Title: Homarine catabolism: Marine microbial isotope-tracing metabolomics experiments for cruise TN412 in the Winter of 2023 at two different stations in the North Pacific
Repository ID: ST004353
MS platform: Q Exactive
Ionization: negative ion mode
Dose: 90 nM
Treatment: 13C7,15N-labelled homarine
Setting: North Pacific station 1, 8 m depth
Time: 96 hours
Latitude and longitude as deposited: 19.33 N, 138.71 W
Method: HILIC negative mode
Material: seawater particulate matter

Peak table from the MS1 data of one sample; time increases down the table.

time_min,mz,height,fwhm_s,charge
24.62,860.380,3.0e5,10,-
24.64,676.111,4.3e5,22,-
24.64,817.398,4.3e5,13,-
24.64,335.398,2.9e5,6,-
24.64,135.019,2.6e5,5,-
24.64,230.947,2.4e5,12,-
24.64,81.990,1.8e5,8,-
24.65,845.226,4.4e5,21,2
24.65,717.446,4.3e5,12,-
24.65,694.807,4.2e5,18,-
24.65,855.726,4.1e5,15,-
24.65,145.978,3.5e5,25,-
24.65,708.270,3.5e5,22,-
24.65,549.818,3.4e5,21,-
24.65,789.779,3.4e5,20,-
24.65,76.003,3.2e5,22,-
24.67,111.055,3.8e5,13,-
24.67,177.946,3.0e5,21,-
24.67,443.354,2.7e5,14,-
24.67,128.980,2.5e5,19,-
24.67,138.066,2.1e5,8,-
24.67,725.101,2.1e5,9,-
24.68,790.074,4.0e5,13,-
24.68,71.982,3.9e5,18,-
24.68,516.832,3.8e5,29,-
24.68,569.315,3.7e5,9,-
24.68,343.897,3.1e5,15,-
24.68,67.029,3.0e5,28,-
24.68,124.040,2.8e5,16,-
24.68,761.251,2.7e5,19,-
24.68,697.442,2.6e5,9,-
24.68,98.035,2.4e5,9,-
24.68,149.035,2.3e5,10,-
24.68,640.788,2.1e5,10,-
24.70,866.715,4.5e5,23,-
24.70,760.092,4.2e5,16,-
24.70,270.929,4.2e5,21,-
24.70,702.791,4.0e5,15,-
24.70,515.851,3.7e5,17,-
24.70,758.783,3.6e5,14,-
24.70,682.125,3.4e5,10,-
24.70,768.084,2.6e5,14,-
24.70,226.906,2.2e5,28,-
24.70,736.798,2.2e5,6,-
24.71,311.930,4.5e5,15,-
24.71,61.001,4.1e5,13,-
24.71,377.902,3.5e5,6,-
24.71,739.429,3.4e5,7,-
24.71,124.971,2.5e5,12,-
24.73,754.417,4.2e5,17,3
24.73,146.979,2.2e5,16,-
24.74,315.402,4.5e5,25,2
24.74,527.330,4.5e5,24,-
24.74,727.759,2.2e5,14,-
24.76,602.304,4.5e5,28,-
24.76,480.853,3.9e5,23,-
24.79,150.962,3.9e5,40,-
24.79,463.351,3.4e5,8,-
24.80,168.972,2.2e5,4,-
24.80,102.019,2.0e5,11,-
24.80,250.940,1.8e5,8,-
24.80,344.878,1.7e5,10,-
24.82,496.836,3.8e5,14,-
24.82,357.885,2.7e5,11,-
24.82,116.024,2.2e5,13,-
24.82,674.776,2.2e5,13,-
24.82,191.057,1.9e5,18,-
24.83,129.030,2.4e5,15,-
24.83,98.035,2.4e5,12,-
24.83,100.039,2.3e5,16,-
24.83,84.019,2.2e5,14,-
24.83,85.040,2.0e5,11,-
24.83,237.932,1.9e5,6,-
24.83,569.815,1.7e5,5,-
24.83,127.014,1.3e5,11,-
24.85,110.024,2.7e5,17,-
24.85,376.882,2.7e5,7,-
24.85,304.902,2.2e5,8,-
24.85,450.842,1.4e5,8,-
24.86,61.017,3.6e5,5,-
24.86,292.912,2.1e5,5,-
24.86,79.029,9.9e4,11,-
24.86,96.056,9.5e4,10,-
24.88,139.050,3.6e5,16,-
24.88,61.027,9.5e4,7,-
24.88,109.003,9.3e4,10,-
24.89,337.889,2.4e5,17,-
24.89,165.041,1.2e5,6,-
24.91,100.003,3.2e5,16,-
24.91,84.008,2.8e5,14,-
24.91,112.003,1.4e5,11,-
24.92,99.055,1.1e5,4,-
24.92,92.032,9.0e4,11,-
